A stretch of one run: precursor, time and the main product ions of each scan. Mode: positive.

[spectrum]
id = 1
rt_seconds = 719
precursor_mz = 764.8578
1. Mz=99.0805, intensity=3
2. Mz=117.0904, intensity=5
3. Mz=175.1339, intensity=4
4. Mz=380.2470, intensity=5
5. Mz=389.2521, intensity=5
6. Mz=409.2673, intensity=6
7. Mz=438.2885, intensity=7
8. Mz=438.7935, intensity=3
9. Mz=447.2920, intensity=5
10. Mz=467.3104, intensity=7
11. Mz=467.8103, intensity=4
12. Mz=468.3052, intensity=3
13. Mz=496.3292, intensity=6
14. Mz=505.3336, intensity=5
15. Mz=525.3495, intensity=5
16. Mz=525.8540, intensity=4
17. Mz=554.3708, intensity=4
18. Mz=563.3777, intensity=3
19. Mz=621.4160, intensity=4
20. Mz=679.4598, intensity=4
21. Mz=737.5019, intensity=5
22. Mz=764.8572, intensity=100

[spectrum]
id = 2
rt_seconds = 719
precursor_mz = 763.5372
1. Mz=99.0805, intensity=56
2. Mz=117.0911, intensity=63
3. Mz=157.1215, intensity=44
4. Mz=175.1329, intensity=86
5. Mz=186.1256, intensity=48
6. Mz=313.1985, intensity=38
7. Mz=380.2450, intensity=37
8. Mz=389.2510, intensity=51
9. Mz=409.2676, intensity=74
10. Mz=438.2897, intensity=100
11. Mz=438.7882, intensity=49
12. Mz=447.2952, intensity=57
13. Mz=467.3084, intensity=90
14. Mz=496.3300, intensity=77
15. Mz=505.3340, intensity=64
16. Mz=525.3520, intensity=54
17. Mz=554.3736, intensity=50
18. Mz=563.3760, intensity=52
19. Mz=583.3926, intensity=43
20. Mz=621.4160, intensity=61
21. Mz=679.4574, intensity=70
22. Mz=737.5041, intensity=68

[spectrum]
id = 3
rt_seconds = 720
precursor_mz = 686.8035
1. Mz=117.0908, intensity=5
2. Mz=175.1323, intensity=4
3. Mz=186.1250, intensity=3
4. Mz=313.1996, intensity=4
5. Mz=380.2450, intensity=6
6. Mz=389.2520, intensity=4
7. Mz=409.2682, intensity=8
8. Mz=438.2887, intensity=6
9. Mz=438.7931, intensity=3
10. Mz=447.2920, intensity=7
11. Mz=467.3074, intensity=6
12. Mz=496.3302, intensity=5
13. Mz=505.3353, intensity=5
14. Mz=525.3486, intensity=5
15. Mz=554.3754, intensity=3
16. Mz=563.3753, intensity=5
17. Mz=621.4177, intensity=6
18. Mz=667.7906, intensity=4
19. Mz=679.4592, intensity=7
20. Mz=684.9613, intensity=4
21. Mz=685.2103, intensity=5
22. Mz=686.8029, intensity=100

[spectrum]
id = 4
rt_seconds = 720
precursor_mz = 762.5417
1. Mz=99.0798, intensity=45
2. Mz=117.0911, intensity=82
3. Mz=157.1218, intensity=52
4. Mz=175.1343, intensity=84
5. Mz=380.2477, intensity=45
6. Mz=389.2524, intensity=53
7. Mz=409.2655, intensity=61
8. Mz=438.2876, intensity=100
9. Mz=438.7892, intensity=55
10. Mz=439.2807, intensity=48
11. Mz=447.2936, intensity=78
12. Mz=467.3109, intensity=96
13. Mz=496.3316, intensity=80
14. Mz=496.8302, intensity=55
15. Mz=505.3350, intensity=62
16. Mz=525.3497, intensity=66
17. Mz=554.3700, intensity=43
18. Mz=563.3748, intensity=73
19. Mz=583.3936, intensity=46
20. Mz=621.4170, intensity=60
21. Mz=679.4578, intensity=71
22. Mz=737.5027, intensity=64

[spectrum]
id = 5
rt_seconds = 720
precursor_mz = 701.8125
1. Mz=117.0915, intensity=4
2. Mz=226.9520, intensity=3
3. Mz=373.2367, intensity=2
4. Mz=375.2353, intensity=2
5. Mz=380.2471, intensity=2
6. Mz=389.2513, intensity=3
7. Mz=402.2586, intensity=2
8. Mz=409.2673, intensity=3
9. Mz=431.2772, intensity=3
10. Mz=433.2755, intensity=2
11. Mz=438.2885, intensity=3
12. Mz=447.2914, intensity=3
13. Mz=460.3018, intensity=3
14. Mz=489.3243, intensity=3
15. Mz=491.3187, intensity=2
16. Mz=505.3351, intensity=3
17. Mz=518.3413, intensity=3
18. Mz=549.3572, intensity=2
19. Mz=563.3763, intensity=2
20. Mz=621.4168, intensity=3
21. Mz=679.4588, intensity=3
22. Mz=701.8127, intensity=100

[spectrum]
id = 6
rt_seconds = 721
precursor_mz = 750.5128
1. Mz=99.0798, intensity=3
2. Mz=117.0908, intensity=5
3. Mz=133.0862, intensity=3
4. Mz=157.1227, intensity=4
5. Mz=175.1332, intensity=4
6. Mz=233.1757, intensity=2
7. Mz=389.2514, intensity=3
8. Mz=417.2612, intensity=2
9. Mz=446.2861, intensity=4
10. Mz=447.2898, intensity=4
11. Mz=467.3124, intensity=3
12. Mz=475.3116, intensity=3
13. Mz=496.3295, intensity=2
14. Mz=504.3284, intensity=3
15. Mz=505.3350, intensity=2
16. Mz=525.3539, intensity=2
17. Mz=679.4541, intensity=3
18. Mz=701.4750, intensity=4
19. Mz=701.8164, intensity=6
20. Mz=702.1462, intensity=3
21. Mz=737.4962, intensity=3
22. Mz=750.5121, intensity=100

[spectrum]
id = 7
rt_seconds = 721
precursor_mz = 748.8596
1. Mz=115.0751, intensity=33
2. Mz=117.0908, intensity=50
3. Mz=175.1349, intensity=51
4. Mz=186.1227, intensity=37
5. Mz=226.9529, intensity=39
6. Mz=402.2575, intensity=33
7. Mz=417.2657, intensity=33
8. Mz=446.2824, intensity=48
9. Mz=447.2903, intensity=46
10. Mz=475.3083, intensity=37
11. Mz=504.3232, intensity=32
12. Mz=533.3517, intensity=33
13. Mz=563.3752, intensity=42
14. Mz=621.4209, intensity=37
15. Mz=679.4558, intensity=35
16. Mz=701.4772, intensity=45
17. Mz=701.8120, intensity=48
18. Mz=702.1548, intensity=44
19. Mz=737.5020, intensity=36
20. Mz=745.5070, intensity=78
21. Mz=745.8346, intensity=100
22. Mz=746.1718, intensity=97

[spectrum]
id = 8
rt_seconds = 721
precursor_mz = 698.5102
1. Mz=117.0913, intensity=43
2. Mz=175.1338, intensity=42
3. Mz=389.2502, intensity=45
4. Mz=402.2577, intensity=41
5. Mz=431.2778, intensity=46
6. Mz=433.2774, intensity=75
7. Mz=438.2889, intensity=40
8. Mz=447.2909, intensity=61
9. Mz=460.3018, intensity=37
10. Mz=491.3202, intensity=53
11. Mz=496.3279, intensity=37
12. Mz=505.3319, intensity=44
13. Mz=518.3438, intensity=38
14. Mz=549.3588, intensity=40
15. Mz=563.3766, intensity=36
16. Mz=607.4060, intensity=41
17. Mz=621.4174, intensity=40
18. Mz=665.4454, intensity=47
19. Mz=679.4624, intensity=47
20. Mz=696.4623, intensity=61
21. Mz=696.7123, intensity=100
22. Mz=696.9629, intensity=79

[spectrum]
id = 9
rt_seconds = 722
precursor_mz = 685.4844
1. Mz=117.0906, intensity=65
2. Mz=175.1328, intensity=50
3. Mz=371.2415, intensity=39
4. Mz=380.2473, intensity=68
5. Mz=389.2524, intensity=86
6. Mz=409.2683, intensity=100
7. Mz=409.7689, intensity=41
8. Mz=438.2875, intensity=98
9. Mz=438.7897, intensity=48
10. Mz=447.2938, intensity=85
11. Mz=467.3097, intensity=86
12. Mz=467.8110, intensity=50
13. Mz=496.3279, intensity=62
14. Mz=496.8303, intensity=47
15. Mz=505.3338, intensity=92
16. Mz=525.3510, intensity=54
17. Mz=563.3771, intensity=79
18. Mz=564.3823, intensity=40
19. Mz=621.4161, intensity=79
20. Mz=679.4584, intensity=81
21. Mz=682.4645, intensity=46
22. Mz=682.8032, intensity=41

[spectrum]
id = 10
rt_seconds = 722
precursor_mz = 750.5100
1. Mz=115.0751, intensity=2
2. Mz=117.0898, intensity=5
3. Mz=175.1330, intensity=3
4. Mz=186.1253, intensity=3
5. Mz=388.2477, intensity=3
6. Mz=409.2678, intensity=2
7. Mz=417.2673, intensity=2
8. Mz=438.2866, intensity=3
9. Mz=446.2875, intensity=3
10. Mz=447.2918, intensity=4
11. Mz=467.3104, intensity=3
12. Mz=475.3058, intensity=4
13. Mz=496.3308, intensity=2
14. Mz=504.3275, intensity=2
15. Mz=505.3351, intensity=3
16. Mz=563.3765, intensity=3
17. Mz=621.4177, intensity=3
18. Mz=679.4582, intensity=3
19. Mz=701.4814, intensity=3
20. Mz=701.8156, intensity=5
21. Mz=737.5011, intensity=2
22. Mz=750.5129, intensity=100

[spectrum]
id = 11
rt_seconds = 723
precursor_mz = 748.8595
1. Mz=117.0916, intensity=86
2. Mz=175.1343, intensity=74
3. Mz=389.2494, intensity=61
4. Mz=409.2650, intensity=67
5. Mz=417.2650, intensity=57
6. Mz=438.2892, intensity=58
7. Mz=446.2859, intensity=59
8. Mz=447.2941, intensity=58
9. Mz=467.3120, intensity=48
10. Mz=475.3071, intensity=68
11. Mz=504.3273, intensity=54
12. Mz=505.3396, intensity=49
13. Mz=533.3467, intensity=53
14. Mz=621.4133, intensity=52
15. Mz=637.4078, intensity=53
16. Mz=679.4587, intensity=63
17. Mz=701.4799, intensity=56
18. Mz=701.8153, intensity=91
19. Mz=702.1475, intensity=52
20. Mz=737.4919, intensity=54
21. Mz=745.5076, intensity=87
22. Mz=745.8411, intensity=100

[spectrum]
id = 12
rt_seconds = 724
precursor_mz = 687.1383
1. Mz=117.0905, intensity=4
2. Mz=175.1340, intensity=3
3. Mz=186.1243, intensity=3
4. Mz=380.2463, intensity=4
5. Mz=389.2505, intensity=5
6. Mz=409.2679, intensity=6
7. Mz=409.7679, intensity=3
8. Mz=438.2892, intensity=6
9. Mz=438.7918, intensity=3
10. Mz=447.2906, intensity=6
11. Mz=467.3108, intensity=6
12. Mz=496.3309, intensity=5
13. Mz=496.8329, intensity=3
14. Mz=505.3361, intensity=6
15. Mz=525.3522, intensity=3
16. Mz=554.3709, intensity=3
17. Mz=563.3760, intensity=5
18. Mz=621.4183, intensity=6
19. Mz=679.4576, intensity=5
20. Mz=680.4653, intensity=3
21. Mz=685.4545, intensity=5
22. Mz=687.1388, intensity=100

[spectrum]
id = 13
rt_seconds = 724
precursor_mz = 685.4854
1. Mz=117.0912, intensity=65
2. Mz=175.1337, intensity=39
3. Mz=186.1255, intensity=38
4. Mz=331.2117, intensity=37
5. Mz=380.2471, intensity=51
6. Mz=389.2507, intensity=63
7. Mz=409.2674, intensity=75
8. Mz=409.7717, intensity=34
9. Mz=438.2896, intensity=82
10. Mz=438.7916, intensity=38
11. Mz=447.2922, intensity=100
12. Mz=467.3115, intensity=83
13. Mz=467.8110, intensity=38
14. Mz=496.3313, intensity=43
15. Mz=496.8296, intensity=40
16. Mz=505.3328, intensity=77
17. Mz=525.3524, intensity=47
18. Mz=554.3725, intensity=37
19. Mz=563.3769, intensity=65
20. Mz=621.4196, intensity=80
21. Mz=679.4592, intensity=90
22. Mz=680.4667, intensity=33

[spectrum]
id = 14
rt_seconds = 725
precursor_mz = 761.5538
1. Mz=117.0916, intensity=100
2. Mz=157.1234, intensity=63
3. Mz=175.1332, intensity=59
4. Mz=380.2457, intensity=55
5. Mz=389.2514, intensity=60
6. Mz=409.2679, intensity=78
7. Mz=438.2868, intensity=76
8. Mz=439.2810, intensity=43
9. Mz=447.2942, intensity=64
10. Mz=467.3115, intensity=83
11. Mz=467.8096, intensity=55
12. Mz=496.3299, intensity=79
13. Mz=496.8294, intensity=45
14. Mz=497.3251, intensity=46
15. Mz=505.3309, intensity=49
16. Mz=525.3506, intensity=77
17. Mz=554.3724, intensity=57
18. Mz=563.3741, intensity=46
19. Mz=621.4174, intensity=52
20. Mz=679.4592, intensity=56
21. Mz=735.8340, intensity=48
22. Mz=737.5038, intensity=77

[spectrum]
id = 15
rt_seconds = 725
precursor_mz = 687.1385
1. Mz=117.0912, intensity=3
2. Mz=175.1337, intensity=3
3. Mz=186.1254, intensity=2
4. Mz=351.2271, intensity=3
5. Mz=380.2474, intensity=5
6. Mz=389.2518, intensity=6
7. Mz=409.2667, intensity=6
8. Mz=409.7676, intensity=2
9. Mz=438.2908, intensity=6
10. Mz=438.7902, intensity=3
11. Mz=447.2926, intensity=6
12. Mz=467.3087, intensity=5
13. Mz=467.8120, intensity=2
14. Mz=496.3300, intensity=4
15. Mz=496.8329, intensity=2
16. Mz=505.3360, intensity=4
17. Mz=525.3524, intensity=3
18. Mz=563.3749, intensity=4
19. Mz=621.4200, intensity=5
20. Mz=679.4616, intensity=6
21. Mz=685.4564, intensity=3
22. Mz=687.1391, intensity=100

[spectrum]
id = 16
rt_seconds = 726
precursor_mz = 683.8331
1. Mz=117.0905, intensity=66
2. Mz=175.1330, intensity=45
3. Mz=186.1251, intensity=47
4. Mz=313.2006, intensity=35
5. Mz=351.2263, intensity=41
6. Mz=380.2474, intensity=56
7. Mz=389.2502, intensity=74
8. Mz=409.2695, intensity=86
9. Mz=409.7723, intensity=35
10. Mz=438.2884, intensity=82
11. Mz=438.7942, intensity=42
12. Mz=447.2929, intensity=100
13. Mz=467.3108, intensity=88
14. Mz=467.8115, intensity=34
15. Mz=496.3317, intensity=67
16. Mz=496.8339, intensity=42
17. Mz=505.3364, intensity=83
18. Mz=525.3507, intensity=51
19. Mz=563.3773, intensity=80
20. Mz=621.4172, intensity=79
21. Mz=679.4595, intensity=94
22. Mz=680.4623, intensity=44

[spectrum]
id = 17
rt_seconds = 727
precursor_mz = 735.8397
1. Mz=99.0805, intensity=3
2. Mz=117.0909, intensity=5
3. Mz=158.9651, intensity=3
4. Mz=186.1236, intensity=3
5. Mz=226.9530, intensity=10
6. Mz=233.1757, intensity=3
7. Mz=313.1956, intensity=3
8. Mz=395.7534, intensity=3
9. Mz=419.2613, intensity=3
10. Mz=424.2743, intensity=4
11. Mz=453.2941, intensity=6
12. Mz=505.3433, intensity=4
13. Mz=511.3349, intensity=3
14. Mz=540.3566, intensity=4
15. Mz=621.4177, intensity=4
16. Mz=679.4625, intensity=3
17. Mz=686.8090, intensity=5
18. Mz=687.1364, intensity=5
19. Mz=687.4738, intensity=4
20. Mz=716.1521, intensity=3
21. Mz=716.4943, intensity=3
22. Mz=735.8369, intensity=100

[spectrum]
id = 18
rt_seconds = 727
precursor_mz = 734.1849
1. Mz=117.0904, intensity=39
2. Mz=158.9639, intensity=33
3. Mz=175.1321, intensity=49
4. Mz=226.9512, intensity=96
5. Mz=395.2531, intensity=27
6. Mz=409.2726, intensity=33
7. Mz=424.2732, intensity=49
8. Mz=438.2917, intensity=34
9. Mz=447.2965, intensity=36
10. Mz=453.2915, intensity=36
11. Mz=467.3085, intensity=31
12. Mz=482.3160, intensity=30
13. Mz=511.3296, intensity=29
14. Mz=686.8013, intensity=40
15. Mz=687.1434, intensity=51
16. Mz=687.4775, intensity=49
17. Mz=687.8198, intensity=28
18. Mz=730.8370, intensity=52
19. Mz=731.1620, intensity=100
20. Mz=731.4996, intensity=46
21. Mz=731.8315, intensity=27
22. Mz=732.4887, intensity=29

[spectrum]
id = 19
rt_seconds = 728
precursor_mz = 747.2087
1. Mz=117.0913, intensity=100
2. Mz=157.1236, intensity=49
3. Mz=175.1324, intensity=92
4. Mz=233.1762, intensity=57
5. Mz=347.2095, intensity=48
6. Mz=409.2672, intensity=49
7. Mz=417.2639, intensity=81
8. Mz=438.2857, intensity=59
9. Mz=446.2856, intensity=75
10. Mz=447.2914, intensity=84
11. Mz=467.3092, intensity=62
12. Mz=504.3293, intensity=75
13. Mz=505.3355, intensity=77
14. Mz=533.3517, intensity=58
15. Mz=563.3764, intensity=73
16. Mz=579.3693, intensity=50
17. Mz=621.4203, intensity=51
18. Mz=679.4615, intensity=67
19. Mz=687.4757, intensity=47
20. Mz=737.4963, intensity=69
21. Mz=745.1763, intensity=59
22. Mz=745.5019, intensity=68

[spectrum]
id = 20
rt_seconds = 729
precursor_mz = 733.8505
1. Mz=117.0919, intensity=55
2. Mz=157.1227, intensity=38
3. Mz=158.9654, intensity=43
4. Mz=175.1338, intensity=43
5. Mz=226.9525, intensity=100
6. Mz=380.2463, intensity=35
7. Mz=395.2516, intensity=43
8. Mz=409.2680, intensity=42
9. Mz=419.2560, intensity=36
10. Mz=424.2739, intensity=31
11. Mz=438.2937, intensity=50
12. Mz=447.2959, intensity=36
13. Mz=467.3087, intensity=37
14. Mz=482.3144, intensity=50
15. Mz=505.3371, intensity=36
16. Mz=511.3352, intensity=42
17. Mz=686.8051, intensity=38
18. Mz=687.1370, intensity=43
19. Mz=709.4729, intensity=31
20. Mz=730.8387, intensity=40
21. Mz=731.1686, intensity=49
22. Mz=731.4995, intensity=48

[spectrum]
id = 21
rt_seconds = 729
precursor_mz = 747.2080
1. Mz=117.0916, intensity=100
2. Mz=157.1229, intensity=51
3. Mz=175.1324, intensity=68
4. Mz=388.2457, intensity=61
5. Mz=389.2517, intensity=55
6. Mz=409.2650, intensity=55
7. Mz=417.2628, intensity=71
8. Mz=446.2869, intensity=61
9. Mz=447.2904, intensity=61
10. Mz=463.2869, intensity=58
11. Mz=475.3031, intensity=76
12. Mz=496.3295, intensity=67
13. Mz=504.3301, intensity=77
14. Mz=505.3323, intensity=75
15. Mz=533.3492, intensity=70
16. Mz=563.3740, intensity=77
17. Mz=621.4148, intensity=77
18. Mz=679.4634, intensity=62
19. Mz=695.4534, intensity=56
20. Mz=737.5068, intensity=56
21. Mz=745.1733, intensity=63
22. Mz=745.5078, intensity=54

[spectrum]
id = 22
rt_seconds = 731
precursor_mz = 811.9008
1. Mz=87.0433, intensity=36
2. Mz=99.0819, intensity=35
3. Mz=115.0773, intensity=39
4. Mz=117.0929, intensity=74
5. Mz=157.1223, intensity=43
6. Mz=175.1325, intensity=100
7. Mz=226.9512, intensity=49
8. Mz=233.1768, intensity=39
9. Mz=438.2868, intensity=34
10. Mz=438.7874, intensity=36
11. Mz=453.2969, intensity=43
12. Mz=483.3018, intensity=35
13. Mz=505.3277, intensity=36
14. Mz=563.3794, intensity=42
15. Mz=736.1671, intensity=40
16. Mz=764.8480, intensity=35
17. Mz=765.1926, intensity=49
18. Mz=765.5193, intensity=36
19. Mz=808.5472, intensity=38
20. Mz=808.8718, intensity=53
21. Mz=809.2200, intensity=62
22. Mz=809.5462, intensity=79

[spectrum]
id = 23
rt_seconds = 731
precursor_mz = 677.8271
1. Mz=117.0902, intensity=31
2. Mz=157.1223, intensity=18
3. Mz=175.1339, intensity=24
4. Mz=233.1742, intensity=17
5. Mz=380.2481, intensity=26
6. Mz=389.2490, intensity=31
7. Mz=409.2690, intensity=25
8. Mz=438.2885, intensity=32
9. Mz=438.7907, intensity=23
10. Mz=447.2919, intensity=42
11. Mz=467.3126, intensity=39
12. Mz=467.8100, intensity=20
13. Mz=496.8336, intensity=18
14. Mz=505.3345, intensity=25
15. Mz=525.3462, intensity=18
16. Mz=563.3726, intensity=17
17. Mz=621.4193, intensity=17
18. Mz=674.4500, intensity=37
19. Mz=674.7014, intensity=100
20. Mz=674.9485, intensity=67
21. Mz=675.2033, intensity=37
22. Mz=675.4523, intensity=28

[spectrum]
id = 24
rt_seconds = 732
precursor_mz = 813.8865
1. Mz=99.0788, intensity=4
2. Mz=115.0753, intensity=3
3. Mz=117.0908, intensity=6
4. Mz=133.0884, intensity=3
5. Mz=157.1238, intensity=6
6. Mz=158.9637, intensity=2
7. Mz=216.9218, intensity=4
8. Mz=226.9504, intensity=7
9. Mz=233.1748, intensity=3
10. Mz=377.2164, intensity=3
11. Mz=447.2932, intensity=4
12. Mz=461.2988, intensity=2
13. Mz=467.3098, intensity=3
14. Mz=468.3047, intensity=3
15. Mz=482.8157, intensity=3
16. Mz=540.3573, intensity=3
17. Mz=679.4686, intensity=3
18. Mz=735.8324, intensity=3
19. Mz=764.1968, intensity=3
20. Mz=765.1957, intensity=3
21. Mz=765.5254, intensity=3
22. Mz=813.8849, intensity=100

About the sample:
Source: Rattus norvegicus
Mass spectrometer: impact
Material: cecal content
Method: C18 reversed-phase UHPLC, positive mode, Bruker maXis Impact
